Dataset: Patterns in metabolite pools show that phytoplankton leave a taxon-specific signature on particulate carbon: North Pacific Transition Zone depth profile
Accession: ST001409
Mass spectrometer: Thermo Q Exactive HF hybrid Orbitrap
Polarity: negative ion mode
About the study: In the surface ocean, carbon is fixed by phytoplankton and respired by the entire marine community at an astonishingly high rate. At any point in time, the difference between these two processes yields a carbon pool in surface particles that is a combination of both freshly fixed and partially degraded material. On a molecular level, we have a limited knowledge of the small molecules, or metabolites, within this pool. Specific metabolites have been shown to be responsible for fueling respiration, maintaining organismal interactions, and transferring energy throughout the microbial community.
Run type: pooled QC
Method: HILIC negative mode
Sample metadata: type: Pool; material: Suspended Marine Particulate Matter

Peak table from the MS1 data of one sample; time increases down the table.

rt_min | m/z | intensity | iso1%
1.73 | 372.245 | 2.3e5 | -
1.73 | 60.974 | 2.2e5 | -
1.73 | 349.203 | 1.7e5 | -
1.73 | 354.235 | 1.2e5 | -
1.73 | 95.979 | 1.2e5 | -
1.76 | 227.580 | 2.4e5 | -
1.76 | 173.118 | 1.4e5 | -
1.76 | 356.905 | 1.2e5 | -
1.76 | 189.942 | 1.1e5 | -
1.77 | 61.010 | 1.9e5 | -
1.77 | 221.118 | 1.7e5 | -
1.77 | 124.051 | 1.5e5 | -
1.79 | 129.055 | 2.0e5 | -
1.79 | 336.328 | 1.1e5 | -
1.80 | 212.835 | 2.7e5 | -
1.84 | 125.899 | 2.5e5 | -
1.84 | 356.250 | 1.8e5 | -
1.84 | 105.935 | 1.7e5 | -
1.85 | 130.930 | 1.4e5 | -
1.85 | 256.927 | 1.1e5 | -
1.88 | 160.911 | 1.4e5 | -
1.91 | 76.969 | 1.2e5 | -
1.91 | 107.049 | 1.0e5 | -
1.93 | 284.268 | 1.8e5 | -
1.93 | 81.045 | 1.7e5 | -
1.94 | 143.071 | 1.1e5 | -
1.96 | 61.006 | 1.7e5 | -
1.99 | 60.957 | 2.4e5 | -
1.99 | 127.896 | 1.5e5 | -
1.99 | 61.037 | 1.4e5 | -
2.02 | 249.971 | 1.4e5 | -
2.04 | 205.867 | 2.7e5 | -
2.04 | 137.940 | 1.8e5 | -
2.04 | 824.726 | 9.2e4 | -
2.07 | 112.985 | 2.4e5 | -
2.07 | 61.009 | 1.8e5 | -
2.07 | 60.979 | 1.7e5 | -
2.08 | 134.035 | 1.4e5 | -
2.10 | 484.852 | 1.2e5 | -
2.10 | 338.910 | 9.3e4 | -
2.11 | 89.023 | 1.6e5 | -
2.11 | 160.911 | 1.5e5 | -
2.13 | 171.102 | 2.2e5 | -
2.13 | 190.955 | 1.7e5 | -
2.13 | 383.097 | 1.6e5 | -
2.13 | 88.003 | 1.5e5 | -
2.13 | 157.015 | 1.5e5 | -
2.13 | 104.042 | 1.0e5 | -
2.14 | 114.019 | 1.2e5 | -
2.16 | 227.202 | 1.5e5 | -
2.16 | 64.000 | 1.3e5 | -
2.17 | 154.087 | 2.0e5 | -
2.21 | 138.019 | 4.1e5 | -
2.21 | 163.076 | 2.5e5 | -
2.21 | 348.870 | 1.9e5 | -
2.21 | 76.969 | 1.1e5 | -
2.22 | 117.928 | 1.2e5 | -
2.24 | 93.000 | 2.4e5 | -
2.24 | 183.102 | 1.4e5 | -
2.25 | 199.097 | 2.7e5 | -
2.25 | 241.997 | 2.5e5 | -
2.25 | 107.049 | 1.2e5 | -
2.27 | 171.066 | 1.9e5 | -
2.27 | 157.086 | 1.6e5 | -
2.27 | 127.896 | 1.3e5 | -
2.28 | 157.050 | 2.7e5 | -
2.28 | 128.035 | 1.0e5 | -
2.30 | 101.060 | 4.7e5 | -
2.30 | 82.040 | 4.1e5 | -
2.30 | 82.029 | 3.0e5 | -
2.30 | 145.051 | 3.0e5 | -
2.30 | 123.055 | 2.5e5 | -
2.30 | 92.024 | 2.3e5 | -
2.30 | 60.974 | 1.4e5 | -
2.30 | 104.042 | 9.5e4 | -
2.33 | 227.577 | 2.4e5 | -
2.33 | 150.962 | 1.3e5 | -
2.33 | 61.011 | 1.3e5 | -
2.33 | 111.019 | 9.3e4 | -
2.33 | 140.965 | 8.8e4 | -
2.34 | 158.008 | 1.1e5 | -
2.36 | 61.002 | 4.5e5 | -
2.36 | 137.940 | 1.9e5 | -
2.36 | 74.993 | 1.7e5 | -
2.37 | 367.883 | 2.2e5 | -
2.39 | 143.034 | 2.0e5 | -
2.39 | 100.003 | 9.9e4 | -
2.40 | 72.008 | 1.4e5 | -
2.42 | 135.944 | 3.8e5 | -
2.42 | 112.985 | 1.4e5 | -
2.42 | 249.971 | 1.2e5 | -
2.42 | 95.979 | 1.1e5 | -
2.42 | 171.066 | 9.1e4 | -
2.44 | 227.202 | 1.4e5 | -
2.44 | 160.911 | 9.6e4 | -
2.44 | 417.977 | 9.5e4 | -
2.45 | 61.027 | 3.6e5 | -
2.45 | 61.998 | 2.0e5 | -
2.47 | 119.034 | 7.5e4 | -
2.51 | 61.027 | 3.2e5 | -
2.51 | 121.051 | 1.3e5 | -
2.51 | 158.911 | 1.2e5 | -
2.51 | 190.955 | 1.1e5 | -
2.53 | 125.899 | 3.4e5 | -
2.53 | 206.950 | 1.1e5 | -
2.54 | 60.957 | 2.8e5 | -
2.54 | 213.073 | 1.1e5 | -
2.56 | 132.056 | 3.3e5 | -
2.56 | 120.056 | 2.7e5 | -
2.56 | 148.051 | 1.4e5 | -
2.56 | 128.034 | 8.6e4 | -
2.57 | 71.013 | 1.3e5 | -
2.57 | 506.833 | 1.2e5 | -
2.57 | 180.958 | 9.5e4 | -
2.59 | 117.018 | 1.8e5 | -
2.60 | 346.873 | 2.1e5 | -
2.60 | 347.887 | 2.0e5 | -
2.62 | 157.050 | 1.2e5 | -
2.62 | 140.977 | 1.0e5 | -
2.63 | 107.933 | 1.1e5 | -
2.65 | 184.007 | 1.3e5 | -
2.66 | 118.903 | 9.1e4 | -
2.68 | 61.002 | 3.9e5 | -
2.73 | 160.911 | 1.3e5 | -
2.73 | 113.023 | 9.8e4 | -
2.74 | 61.006 | 1.8e5 | -
2.74 | 154.087 | 1.4e5 | -
2.76 | 302.035 | 1.1e5 | -
2.77 | 117.928 | 1.1e5 | -
2.79 | 91.029 | 4.0e5 | -
2.79 | 82.029 | 3.4e5 | -
2.79 | 92.024 | 2.7e5 | -
2.79 | 124.051 | 2.2e5 | -
2.79 | 114.019 | 1.1e5 | -
2.80 | 227.572 | 2.3e5 | -
2.80 | 61.009 | 2.2e5 | -
2.80 | 157.015 | 2.0e5 | -
2.82 | 76.969 | 1.3e5 | -
2.82 | 71.013 | 1.1e5 | -
2.83 | 61.037 | 1.5e5 | -
2.83 | 88.003 | 1.4e5 | -
2.83 | 199.170 | 8.8e4 | -
2.85 | 250.037 | 3.8e5 | -
2.85 | 105.935 | 2.1e5 | -
2.85 | 60.974 | 2.0e5 | -
2.85 | 256.237 | 1.8e5 | -
2.85 | 440.861 | 1.1e5 | -
2.86 | 60.979 | 2.3e5 | -
2.86 | 91.039 | 1.3e5 | -
2.89 | 158.911 | 1.2e5 | -
2.92 | 238.109 | 1.4e5 | -
2.94 | 61.002 | 3.4e5 | -
2.94 | 132.056 | 2.5e5 | -
2.94 | 61.009 | 1.4e5 | -
2.96 | 157.050 | 1.3e5 | -
2.96 | 112.985 | 1.2e5 | -
3.00 | 227.202 | 1.5e5 | -
3.00 | 60.975 | 1.5e5 | -
3.02 | 125.035 | 1.4e5 | -
3.03 | 124.991 | 4.3e5 | -
3.03 | 284.268 | 1.6e5 | -
3.03 | 74.993 | 1.3e5 | -
3.05 | 60.957 | 4.2e5 | -
3.06 | 60.980 | 1.8e5 | -
3.06 | 72.008 | 1.1e5 | -
3.08 | 348.870 | 1.9e5 | -
3.08 | 216.830 | 1.6e5 | -
3.08 | 72.992 | 1.4e5 | -
3.08 | 199.170 | 1.4e5 | -
3.08 | 88.003 | 1.3e5 | -
3.08 | 127.897 | 8.5e4 | -
3.09 | 61.010 | 2.1e5 | -
3.11 | 91.029 | 1.4e5 | -
3.11 | 123.055 | 1.1e5 | -
3.15 | 61.037 | 1.3e5 | -
3.17 | 227.202 | 1.4e5 | -
3.17 | 84.990 | 1.2e5 | -
3.17 | 104.042 | 1.2e5 | -
3.18 | 61.027 | 3.5e5 | -
3.20 | 112.985 | 1.4e5 | -
3.23 | 60.974 | 1.8e5 | -
3.23 | 64.000 | 1.4e5 | -
3.24 | 367.883 | 1.4e5 | -
3.24 | 336.328 | 1.2e5 | -
3.26 | 107.035 | 4.4e5 | -
3.26 | 61.004 | 2.2e5 | -
3.26 | 132.056 | 2.0e5 | -
3.26 | 82.029 | 1.9e5 | -
3.26 | 284.268 | 1.5e5 | -
3.26 | 137.940 | 1.5e5 | -
3.28 | 125.899 | 2.5e5 | -
3.28 | 216.830 | 1.8e5 | -
3.29 | 160.911 | 1.3e5 | -
3.29 | 256.087 | 1.2e5 | -
3.31 | 61.003 | 3.0e5 | -
3.32 | 203.869 | 4.0e5 | -
3.32 | 214.833 | 3.1e5 | -
3.34 | 205.867 | 4.0e5 | -
3.34 | 212.835 | 3.1e5 | -
3.34 | 560.877 | 2.5e5 | -
